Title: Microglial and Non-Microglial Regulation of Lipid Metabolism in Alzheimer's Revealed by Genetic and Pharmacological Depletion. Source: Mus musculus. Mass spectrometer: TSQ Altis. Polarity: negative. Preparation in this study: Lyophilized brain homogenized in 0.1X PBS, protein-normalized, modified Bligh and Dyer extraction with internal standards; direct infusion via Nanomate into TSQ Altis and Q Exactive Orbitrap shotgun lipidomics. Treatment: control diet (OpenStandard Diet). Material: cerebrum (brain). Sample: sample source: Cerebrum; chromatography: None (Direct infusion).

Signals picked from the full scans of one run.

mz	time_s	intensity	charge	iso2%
613.9	10	2.8e4	-	-
646.3	10	2.7e4	-	-
677.4	10	2.4e4	-	-
640.2	10	1.8e4	-	-
965.7	10	1.5e4	-	-
956.8	10	1.5e4	-	-
956.1	10	7.7e3	-	-
778.3	11	5.6e4	-	-
705.3	11	2.9e4	-	-
715.8	11	2.6e4	-	-
650.9	11	2.4e4	-	-
648.8	11	2.4e4	-	-
994.0	11	2.3e4	-	-
611.5	11	1.9e4	-	-
855.4	12	4.6e4	1	-
700.6	12	3.7e4	-	-
970.4	12	3.7e4	-	-
769.8	12	3.7e4	-	-
954.5	12	3.2e4	-	-
920.8	12	3.2e4	-	-
665.2	12	3.0e4	-	-
634.0	12	3.0e4	-	-
662.5	12	2.8e4	-	-
997.3	12	2.4e4	-	-
696.1	12	2.2e4	-	-
993.2	12	2.0e4	-	-
654.5	12	1.8e4	-	-
753.5	13	5.2e4	-	-
965.4	13	4.0e4	-	-
692.7	13	3.9e4	-	-
754.9	13	3.6e4	-	-
699.0	13	3.6e4	-	-
668.9	13	3.3e4	-	-
626.9	13	2.9e4	-	-
664.3	13	2.9e4	-	-
703.1	13	2.8e4	-	-
660.7	13	2.8e4	-	-
979.5	13	2.7e4	-	-
672.1	13	2.6e4	-	-
724.5	14	4.9e4	-	-
667.9	14	4.3e4	-	-
839.0	14	4.1e4	-	-
651.9	14	4.0e4	-	-
702.3	14	3.6e4	-	-
636.8	14	3.5e4	-	-
713.4	14	3.5e4	-	-
782.7	14	3.2e4	-	-
706.0	14	3.2e4	-	-
910.0	14	2.4e4	-	-
991.1	14	2.1e4	-	-
950.1	14	2.0e4	-	-
628.5	14	4.0e4	-	-
719.8	14	4.0e4	-	-
800.9	14	3.9e4	-	-
854.9	14	3.7e4	-	-
892.0	14	3.3e4	-	-
802.7	14	3.2e4	-	-
643.5	14	3.2e4	-	-
776.0	14	3.2e4	-	-
717.4	14	2.8e4	-	-
798.2	14	2.7e4	-	-
757.6	14	2.5e4	-	-
828.7	14	2.5e4	-	-
819.4	14	2.3e4	-	-
833.1	15	5.1e4	-	-
605.4	15	3.3e4	-	-
958.1	15	3.1e4	-	-
704.1	15	2.8e4	-	-
949.6	15	2.7e4	-	-
914.2	15	2.4e4	-	-
784.2	16	4.3e4	-	-
811.1	16	4.2e4	-	-
635.2	17	7.1e4	-	-
863.2	17	5.4e4	-	-
894.4	17	5.1e4	-	-
750.8	17	4.8e4	-	-
618.8	17	4.5e4	-	-
760.9	17	4.4e4	-	-
602.5	17	4.1e4	-	-
609.4	17	3.7e4	-	-
606.1	17	3.0e4	-	-
872.3	17	2.8e4	-	-
947.1	17	2.7e4	-	-
952.3	17	2.4e4	-	-
663.8	17	2.3e4	-	-
758.5	18	4.7e4	-	-
729.5	18	4.7e4	-	-
653.4	18	4.6e4	-	-
914.5	18	3.8e4	-	-
739.0	18	3.7e4	-	-
641.5	18	3.2e4	-	-
610.3	18	3.1e4	-	-
959.2	18	2.7e4	-	-
991.9	18	2.4e4	-	-
774.2	18	6.6e4	-	-
820.0	18	5.6e4	-	-
814.7	18	4.7e4	-	-
720.2	18	4.7e4	-	-
941.5	18	3.6e4	-	-
981.4	18	3.5e4	-	-
